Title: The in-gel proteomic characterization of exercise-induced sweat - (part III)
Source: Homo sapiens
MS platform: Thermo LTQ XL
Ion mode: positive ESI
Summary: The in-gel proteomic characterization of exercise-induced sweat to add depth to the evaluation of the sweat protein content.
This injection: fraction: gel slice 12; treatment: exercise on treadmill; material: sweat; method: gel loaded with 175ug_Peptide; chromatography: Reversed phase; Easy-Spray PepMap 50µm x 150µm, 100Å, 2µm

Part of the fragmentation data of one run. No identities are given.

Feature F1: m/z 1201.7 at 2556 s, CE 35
612.3 12
758.4 22
808.7 15
826.6 38
827.6 15
836.8 17
932.6 20
940.2 20
942.4 12
951.3 31
952.0 13
1009.2 15
1027.7 17
1045.6 41
1123.6 23
1128.4 12
1141.6 44
1147.2 12
1148.5 18
1155.0 15
1157.3 32
1158.0 23
1165.8 17
1166.8 16
1171.6 44
1183.0 42
1183.8 100
1184.7 58

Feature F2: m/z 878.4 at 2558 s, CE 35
664.5 10
733.3 6
741.7 7
742.8 9
755.9 9
761.2 7
762.5 7
763.6 35
765.1 29
779.6 12
781.7 8
803.5 8
813.2 11
814.0 7
815.5 7
816.1 8
831.8 15
833.2 30
834.4 11
842.0 31
843.4 19
849.8 14
850.6 44
857.6 15
858.8 12
859.8 94
860.6 100
861.5 69

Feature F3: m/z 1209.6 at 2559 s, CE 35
701.4 6
745.5 5
937.6 5
938.4 6
940.0 3
978.1 3
1064.9 3
1073.4 4
1091.6 6
1096.2 4
1097.5 6
1108.6 7
1109.6 5
1148.6 13
1149.7 4
1156.8 4
1164.9 16
1165.7 44
1166.7 39
1173.7 7
1174.7 22
1175.6 6
1179.0 4
1181.7 15
1182.6 8
1191.6 100
1192.6 88
1193.6 27

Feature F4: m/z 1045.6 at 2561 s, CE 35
539.4 6
652.4 6
741.3 11
758.4 10
827.5 6
845.6 7
897.3 6
909.0 6
931.0 12
957.5 6
972.6 7
992.5 7
997.1 6
998.7 8
1001.0 9
1001.7 11
1006.8 5
1008.6 5
1009.7 13
1010.7 8
1013.5 5
1014.7 7
1015.6 25
1023.3 5
1027.0 55
1027.8 100
1028.7 26
1029.9 6

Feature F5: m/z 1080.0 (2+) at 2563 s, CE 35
600.3 15
662.4 61
777.1 14
852.2 15
864.5 53
922.5 20
934.8 17
956.9 17
965.4 51
977.5 50
1004.9 46
1035.6 27
1043.5 23
1048.0 18
1051.4 27
1052.2 15
1056.7 19
1061.1 53
1061.7 52
1062.4 100
1064.6 30
1182.1 21
1182.7 26
1295.4 46
1306.6 34
1382.6 27
1497.5 47
1557.8 17

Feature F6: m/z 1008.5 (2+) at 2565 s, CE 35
601.6 9
657.9 10
758.5 22
780.1 9
836.5 37
837.2 23
845.6 20
894.2 12
932.5 43
933.7 15
942.7 16
943.7 10
951.4 100
971.6 33
972.6 15
987.7 10
989.7 27
990.4 12
991.2 24
993.3 11
1045.5 42
1046.5 13
1084.7 16
1085.7 9
1171.6 11
1201.7 34
1202.8 15
1315.0 19

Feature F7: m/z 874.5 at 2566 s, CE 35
357.5 10
446.4 9
611.4 20
629.2 17
738.0 17
739.0 11
752.0 12
759.6 34
760.3 29
769.8 11
780.2 8
809.7 10
810.3 9
814.7 15
825.7 9
827.1 15
828.0 18
830.0 9
836.8 9
838.0 20
841.6 10
853.0 13
853.8 14
854.5 14
855.4 48
856.3 100
857.3 38
859.4 9

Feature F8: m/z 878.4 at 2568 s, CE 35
579.5 7
664.6 8
741.8 15
756.0 10
761.4 12
763.8 37
764.8 11
765.5 33
783.9 12
784.9 12
793.4 12
798.6 8
814.1 8
815.1 7
818.5 12
831.8 15
832.7 15
833.7 32
834.9 7
841.9 24
842.8 7
843.6 18
850.4 40
858.3 11
859.7 90
860.6 100
861.5 80
862.2 9

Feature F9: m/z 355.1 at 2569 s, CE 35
233.0 3
241.0 2
253.1 3
267.1 100
270.1 5
283.0 2
284.8 14
291.1 6
309.3 2
310.9 12
312.0 3
314.0 5
319.0 3
326.3 3
327.1 5
335.0 3
336.9 66
338.0 8
339.2 3
354.9 4

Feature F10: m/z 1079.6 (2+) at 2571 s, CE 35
515.3 15
602.3 8
662.4 6
939.0 10
948.2 22
957.0 13
958.7 20
995.4 8
996.1 21
1004.8 100
1013.8 50
1052.9 11
1053.7 6
1056.0 8
1057.8 7
1061.1 8
1062.1 39
1062.8 16
1200.7 7
1356.7 8
1357.7 8
1469.7 21
1556.8 29
1557.8 16
1625.9 23
1626.8 13
1643.8 49
1644.9 20

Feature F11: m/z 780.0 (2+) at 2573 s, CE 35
514.4 15
551.3 12
643.3 15
649.4 13
658.0 24
664.4 19
665.2 29
666.3 27
685.0 12
686.0 12
714.6 12
720.7 16
734.1 15
741.7 13
743.5 24
744.3 19
749.4 12
751.5 18
758.6 26
759.6 25
760.7 17
761.4 100
762.3 74
763.3 23
845.7 13
932.5 40
1045.7 31
1046.8 15

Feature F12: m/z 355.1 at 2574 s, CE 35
233.0 3
253.3 3
261.0 2
267.0 100
270.1 7
284.9 13
291.1 10
296.8 3
309.3 3
310.9 10
312.9 2
314.0 4
318.9 4
327.1 6
334.9 6
336.9 68
338.1 8
339.1 4
355.0 6

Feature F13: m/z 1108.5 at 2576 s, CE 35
465.3 15
627.4 16
644.4 45
645.4 21
763.5 10
823.5 11
829.7 8
882.5 14
883.4 11
932.6 18
938.7 11
944.3 11
994.0 9
994.7 10
995.6 9
1045.6 14
1046.6 11
1063.0 10
1072.4 14
1073.7 11
1074.4 10
1080.7 9
1081.5 8
1086.7 8
1087.5 8
1090.6 48
1091.6 100
1092.7 39

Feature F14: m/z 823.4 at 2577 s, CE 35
465.2 5
597.3 5
671.2 4
686.5 9
687.2 7
688.0 5
709.0 11
710.0 6
710.6 8
729.1 7
730.1 6
762.3 5
763.6 9
764.5 4
776.8 14
777.7 7
778.8 11
779.8 5
786.8 13
787.7 19
794.6 6
795.5 37
801.8 5
803.0 5
804.4 20
805.3 100
806.4 21
807.5 7

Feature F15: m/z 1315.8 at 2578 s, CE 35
539.4 12
557.7 22
698.5 16
758.5 12
783.4 13
801.7 13
911.7 13
939.6 18
1053.9 34
1141.0 15
1165.8 28
1183.5 17
1219.6 13
1250.7 13
1254.1 18
1254.8 48
1256.0 21
1270.8 57
1271.8 16
1274.2 12
1278.8 21
1279.9 19
1284.9 35
1285.8 38
1296.6 98
1297.4 94
1298.1 100
1298.8 85

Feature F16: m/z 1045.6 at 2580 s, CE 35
375.4 5
391.1 7
521.2 6
698.5 6
741.0 8
758.4 16
828.5 5
880.0 6
909.2 9
930.9 12
954.9 7
996.0 6
997.6 7
998.8 6
1001.1 6
1001.8 19
1003.9 5
1004.7 5
1009.7 13
1010.9 6
1014.8 9
1015.6 28
1018.8 6
1025.2 7
1026.4 10
1027.0 33
1027.7 100
1028.6 47

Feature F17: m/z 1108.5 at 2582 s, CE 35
627.4 17
644.4 44
763.4 24
829.6 12
845.8 11
847.3 9
882.6 27
919.5 9
937.7 15
952.4 14
993.8 16
1001.2 9
1038.9 12
1045.7 14
1046.7 15
1051.7 10
1063.5 12
1064.7 11
1067.1 8
1072.1 25
1073.1 9
1077.3 15
1080.7 10
1081.8 10
1086.4 23
1089.6 36
1090.5 73
1091.5 100

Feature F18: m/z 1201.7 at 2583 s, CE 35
713.5 12
758.5 15
826.6 17
827.7 12
837.0 12
932.5 19
940.7 23
951.4 18
1009.1 10
1028.0 30
1045.6 29
1046.6 10
1123.5 18
1137.0 10
1137.9 14
1141.8 44
1153.8 10
1157.8 33
1165.6 21
1167.0 11
1171.9 38
1173.4 10
1174.2 12
1177.4 10
1181.5 30
1182.9 33
1183.8 100
1184.7 46

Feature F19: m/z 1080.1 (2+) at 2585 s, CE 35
515.2 35
662.6 25
948.6 48
957.0 40
957.9 28
958.7 31
965.4 26
995.1 28
996.3 77
1004.5 35
1005.2 83
1013.6 79
1028.3 30
1033.4 26
1044.2 35
1045.5 24
1052.4 27
1053.2 25
1059.8 35
1061.3 100
1062.0 67
1062.7 89
1356.7 31
1557.9 37
1625.9 26
1626.9 24
1643.8 59
1644.9 39

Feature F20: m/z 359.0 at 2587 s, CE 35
212.1 15
245.0 7
246.0 3
261.1 3
262.2 2
264.9 3
269.1 6
270.1 5
273.1 3
284.9 3
286.9 4
295.0 3
310.7 3
313.3 7
314.1 6
315.1 13
317.0 5
318.0 6
323.0 8
327.1 4
330.1 3
331.1 12
338.7 11
340.4 50
341.1 100
342.0 17
342.8 3
359.1 9

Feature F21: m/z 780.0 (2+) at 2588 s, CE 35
514.3 22
601.7 20
627.5 14
643.0 11
644.1 10
657.8 24
664.4 24
665.3 21
666.2 23
685.9 12
720.0 11
720.9 15
733.8 27
734.7 11
742.8 9
743.8 21
751.6 21
758.5 15
759.5 15
760.8 35
761.5 78
762.3 100
763.4 14
771.1 19
932.5 41
933.7 16
1045.7 30
1046.7 11

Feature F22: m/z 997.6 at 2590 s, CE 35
369.0 15
373.3 15
397.0 30
468.2 18
495.6 12
496.2 80
502.0 8
502.6 8
607.2 13
625.3 100
737.8 11
738.6 29
860.8 13
861.8 12
882.3 13
883.1 11
911.6 10
947.0 9
953.2 17
960.9 8
961.8 20
969.4 34
976.7 11
978.5 66
979.5 77
980.7 14
982.2 11
984.5 10

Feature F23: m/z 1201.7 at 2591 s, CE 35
695.3 11
713.2 12
758.7 19
808.6 12
826.3 17
836.8 15
914.8 13
932.6 27
940.5 31
951.2 22
952.0 19
1009.9 11
1027.5 25
1045.7 31
1123.8 14
1137.3 16
1141.6 40
1154.9 11
1157.8 17
1165.5 40
1166.7 19
1171.7 27
1174.7 22
1179.4 14
1180.4 11
1182.9 44
1183.8 100
1184.7 58

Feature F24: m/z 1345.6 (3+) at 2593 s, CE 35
841.4 32
890.8 21
993.2 23
1028.5 40
1039.3 27
1063.0 20
1068.4 35
1080.9 26
1172.3 40
1228.8 36
1307.5 23
1312.7 25
1313.4 33
1318.8 25
1319.6 33
1325.0 39
1326.9 100
1327.7 82
1330.7 26
1432.6 36
1446.6 20
1468.4 67
1486.3 23
1596.7 20
1642.6 46
1690.5 43
1705.0 21
1888.7 21

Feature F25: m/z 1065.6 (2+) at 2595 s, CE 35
601.6 16
758.6 23
836.8 82
837.7 25
845.5 24
932.6 70
933.6 20
942.4 25
950.4 24
951.1 85
951.9 65
1011.7 19
1019.8 22
1020.8 23
1026.5 26
1028.8 33
1033.8 26
1034.6 17
1043.4 29
1045.5 58
1046.6 64
1047.6 100
1050.7 29
1197.7 38
1198.8 17
1201.9 60
1203.0 23
1314.9 31

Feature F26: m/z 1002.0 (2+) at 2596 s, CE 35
702.5 21
758.6 32
773.1 25
773.9 22
829.5 72
830.2 58
845.6 30
887.3 43
901.0 17
932.6 100
933.8 29
934.9 19
944.2 98
945.2 28
955.0 19
965.6 23
970.5 17
983.2 80
984.0 70
984.8 29
985.8 20
987.0 28
1045.7 77
1046.7 29
1070.8 32
1187.8 80
1188.8 25
1301.0 20

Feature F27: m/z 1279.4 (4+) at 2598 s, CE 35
797.3 21
815.5 19
827.4 86
828.5 25
1042.6 22
1051.4 64
1052.2 24
1149.3 45
1163.5 49
1176.2 34
1177.3 23
1195.4 53
1214.5 19
1228.6 22
1232.2 25
1263.4 29
1314.9 26
1333.7 18
1352.6 47
1353.5 25
1409.4 21
1428.7 100
1430.4 51
1532.1 34
1576.8 56
1577.6 21
1592.9 26
1762.6 22

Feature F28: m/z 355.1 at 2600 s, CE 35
227.2 3
240.1 2
241.1 3
253.1 3
261.0 2
267.0 100
284.9 16
291.2 6
295.9 3
297.1 2
298.4 2
309.0 3
310.1 4
310.9 7
312.0 3
313.1 2
314.0 7
319.0 6
327.1 7
334.8 6
336.4 15
337.0 49
338.2 6
339.1 5
354.9 5

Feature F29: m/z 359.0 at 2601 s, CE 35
212.0 10
244.9 7
246.1 4
265.0 2
268.2 2
269.1 2
270.1 4
271.0 3
296.7 2
313.2 4
314.2 3
315.0 10
316.1 3
317.1 2
318.0 7
323.3 2
324.1 4
327.0 3
330.1 4
331.2 7
339.1 5
340.9 100
342.1 13
358.9 7

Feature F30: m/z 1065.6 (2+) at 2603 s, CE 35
667.0 11
758.5 12
828.5 13
836.7 52
845.6 13
932.6 35
933.5 19
942.9 22
951.2 100
952.2 19
969.7 19
1033.2 14
1034.3 23
1043.2 13
1045.6 52
1046.2 17
1046.8 63
1047.8 72
1048.8 21
1052.7 12
1084.8 17
1197.9 13
1198.8 12
1201.9 34
1202.7 14
1203.8 12
1315.1 29
1315.9 14

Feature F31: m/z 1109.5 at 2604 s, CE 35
437.4 11
465.2 14
627.3 20
644.3 48
645.4 18
676.5 10
764.4 14
823.6 29
845.7 12
882.5 12
915.6 14
932.7 16
937.6 11
938.6 23
973.1 19
994.8 28
1023.8 10
1045.7 10
1047.7 14
1062.4 14
1072.7 21
1073.6 10
1074.6 13
1080.6 12
1081.9 15
1090.5 53
1091.5 100
1092.4 44

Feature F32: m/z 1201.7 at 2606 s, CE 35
698.2 11
758.5 25
826.4 20
827.6 15
836.7 13
845.5 14
941.7 11
951.4 36
1009.8 18
1027.5 15
1045.7 34
1124.7 14
1131.2 12
1140.9 10
1141.9 30
1142.8 11
1157.8 22
1158.9 25
1166.6 30
1167.7 11
1171.2 18
1171.9 11
1172.9 12
1181.5 11
1183.8 100
1184.9 83
1185.9 18
1186.8 14

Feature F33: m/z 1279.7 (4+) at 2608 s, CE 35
797.3 29
815.4 32
827.5 100
828.6 36
1051.5 91
1052.2 59
1149.3 38
1163.6 41
1176.2 43
1177.1 29
1178.0 28
1195.4 100
1232.1 36
1263.4 35
1315.5 29
1333.7 31
1347.0 39
1352.8 93
1409.6 31
1428.4 76
1429.1 62
1430.8 76
1461.8 27
1531.9 51
1532.8 33
1576.2 27
1576.9 61
1592.9 47

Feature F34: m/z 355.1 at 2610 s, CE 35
240.3 3
242.8 3
253.2 3
267.0 100
269.0 3
270.1 4
285.0 13
291.1 5
295.1 3
297.2 5
309.1 2
310.3 5
311.0 7
312.0 3
313.9 8
315.0 2
319.1 2
326.5 5
327.2 4
335.0 3
336.9 70
338.0 8
339.1 4
354.9 4

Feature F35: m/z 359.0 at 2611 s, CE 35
212.1 7
245.1 4
268.0 2
269.0 3
270.0 3
300.9 2
313.0 5
314.1 4
314.9 7
317.4 3
318.1 5
323.0 4
326.6 2
330.1 4
331.2 6
339.1 3
340.9 100
342.0 12
358.9 6

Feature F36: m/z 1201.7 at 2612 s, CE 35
713.5 14
758.4 24
826.6 21
841.7 16
932.6 19
940.6 28
951.2 17
1009.9 17
1018.4 13
1027.5 15
1045.2 42
1064.1 19
1106.5 14
1109.2 17
1121.3 19
1141.7 56
1148.2 13
1149.1 17
1157.8 29
1165.4 13
1166.6 42
1171.7 39
1179.2 17
1181.4 11
1182.6 24
1183.3 18
1183.9 100
1184.8 93

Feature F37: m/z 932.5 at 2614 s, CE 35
731.5 5
741.3 8
758.4 13
787.8 6
796.0 8
817.8 15
818.8 7
837.8 9
839.0 6
847.0 6
867.6 5
872.0 7
873.1 6
885.5 6
886.6 7
887.6 7
888.5 18
896.0 18
896.9 8
897.6 5
901.9 7
902.7 20
904.7 8
909.9 8
914.4 100
915.5 22
917.1 11
918.4 9

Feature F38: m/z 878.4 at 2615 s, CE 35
664.5 8
741.8 21
743.1 9
746.3 8
747.4 15
761.5 12
763.5 18
764.2 9
765.4 24
778.4 8
783.8 11
792.3 11
812.0 8
816.3 10
824.0 8
831.8 20
832.9 14
834.1 10
841.8 24
842.8 14
843.5 13
849.0 10
850.5 39
857.7 19
859.6 59
860.4 100
861.5 71
863.0 9

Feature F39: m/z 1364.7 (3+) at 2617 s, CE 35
570.4 40
815.5 20
1042.7 24
1065.5 100
1191.0 27
1210.2 23
1229.1 26
1252.8 24
1253.7 20
1280.7 33
1281.4 44
1297.1 25
1439.9 26
1459.7 27
1460.6 40
1488.5 49
1516.8 38
1517.5 66
1602.2 23
1630.6 99
1631.6 33
1698.1 25
1753.2 41
1753.9 23
1761.8 22
1762.5 87
1786.3 28
1963.8 32

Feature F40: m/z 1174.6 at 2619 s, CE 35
838.5 3
1138.0 2
1138.9 3
1146.4 2
1150.6 2
1155.2 3
1156.6 100

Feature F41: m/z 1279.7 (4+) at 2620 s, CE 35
815.4 38
827.5 94
1051.7 72
1146.5 28
1149.3 31
1163.3 60
1195.4 43
1232.2 100
1244.3 32
1261.7 96
1263.8 64
1333.7 49
1345.9 40
1353.0 50
1408.8 29
1414.7 29
1428.5 99
1430.2 31
1480.8 34
1531.7 45
1532.4 31
1551.1 49
1563.9 31
1576.3 84
1577.3 47
1615.3 34
1729.0 28
1965.1 29

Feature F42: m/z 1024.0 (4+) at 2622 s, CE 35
570.6 25
811.8 22
835.4 22
854.2 39
898.0 27
915.9 16
967.7 21
973.5 26
979.7 32
987.6 24
991.8 19
996.1 25
1003.1 23
1003.7 24
1005.4 97
1006.4 100
1009.3 30
1045.5 20
1050.7 21
1065.1 19
1065.8 16
1087.8 35
1132.3 19
1175.1 52
1184.2 16
1252.2 26
1316.5 70
1762.0 19

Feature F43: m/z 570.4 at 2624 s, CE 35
211.0 8
325.2 41
343.1 8
360.2 11
396.4 21
407.3 10
424.1 37
442.4 9
448.0 6
455.3 7
456.1 7
475.9 10
477.0 15
483.3 9
494.2 7
507.0 7
511.1 8
512.4 6
523.9 8
526.0 11
529.0 10
533.9 25
535.1 9
542.2 7
549.9 15
551.2 23
551.9 100
552.8 68

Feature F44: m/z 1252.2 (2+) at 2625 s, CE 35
553.4 15
570.6 15
571.7 16
965.4 24
967.6 16
1016.6 15
1057.3 18
1064.9 43
1065.8 39
1129.4 20
1139.3 21
1175.3 22
1179.5 48
1205.5 34
1225.2 19
1230.1 29
1232.7 31
1234.4 100
1235.4 40
1440.0 40
1538.8 17
1539.7 15
1561.3 21
1805.5 40
1880.7 22
1917.0 14
1934.0 73
1935.1 47

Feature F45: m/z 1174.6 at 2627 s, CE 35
668.4 3
837.3 6
929.0 4
932.5 4
1013.6 3
1040.9 3
1057.5 3
1060.1 3
1061.0 3
1075.5 3
1089.5 5
1099.8 3
1112.1 4
1121.3 4
1138.2 6
1138.8 5
1141.7 3
1143.1 4
1143.9 6
1146.8 8
1148.1 4
1149.7 4
1152.0 4
1153.4 5
1156.0 30
1156.6 100
1157.3 4
1158.7 3

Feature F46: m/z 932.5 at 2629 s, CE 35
583.6 17
740.9 19
741.6 18
758.6 24
795.9 20
797.1 24
810.5 19
817.9 46
819.0 19
838.0 14
844.2 16
867.2 15
872.7 28
878.6 18
884.7 21
885.9 23
887.4 16
888.5 32
896.0 40
896.9 14
901.2 15
902.7 29
911.7 19
913.5 89
914.1 100
914.8 98
915.5 54
917.5 32

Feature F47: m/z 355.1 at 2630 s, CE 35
240.2 3
261.0 3
266.4 6
267.1 100
270.2 4
284.9 12
291.1 6
293.1 2
299.2 3
309.2 4
310.1 3
311.0 8
312.0 4
313.1 2
314.0 6
314.9 2
319.0 3
326.5 5
327.2 5
335.1 3
336.4 18
337.1 59
338.1 4
339.0 5
354.9 8

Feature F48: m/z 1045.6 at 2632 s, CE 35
741.6 8
758.6 6
816.7 9
821.2 7
845.5 8
869.4 9
885.7 7
914.6 7
931.0 17
947.5 6
973.7 7
998.9 18
1000.6 6
1001.5 12
1004.7 9
1008.9 7
1009.9 12
1012.4 13
1015.2 17
1015.9 25
1021.4 8
1022.6 10
1025.2 12
1026.1 10
1027.0 59
1027.8 100
1028.7 22
1029.7 18

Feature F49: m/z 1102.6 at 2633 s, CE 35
429.3 11
525.8 11
526.8 10
636.2 13
657.1 10
710.7 13
728.7 11
744.0 12
759.5 15
802.9 11
825.7 14
839.4 10
857.1 12
919.6 9
965.4 12
971.4 26
987.7 27
1027.8 10
1032.4 10
1038.6 11
1042.7 16
1055.8 19
1061.8 11
1074.4 11
1082.7 13
1084.0 100
1084.9 72
1085.7 16

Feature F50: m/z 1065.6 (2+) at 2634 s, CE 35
570.5 33
836.7 74
837.7 21
899.2 18
932.5 29
933.5 19
934.5 23
951.2 100
952.3 17
1016.2 23
1028.8 22
1032.7 18
1034.6 16
1036.1 24
1037.6 21
1045.0 35
1046.0 58
1046.9 90
1047.6 91
1048.6 21
1084.7 18
1131.5 17
1197.6 28
1201.8 35
1202.7 32
1314.9 35
1441.0 17
1560.0 24

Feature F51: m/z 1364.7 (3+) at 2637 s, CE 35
570.3 42
1042.5 26
1065.5 92
1204.9 25
1229.1 49
1252.5 29
1281.0 74
1281.9 28
1316.2 27
1327.5 30
1347.9 25
1460.2 58
1488.6 41
1517.0 78
1517.7 69
1533.0 27
1602.4 27
1630.7 100
1631.5 56
1680.2 33
1689.0 27
1698.6 48
1753.5 43
1761.8 34
1762.5 57
1763.3 60
1786.1 33
1963.9 38
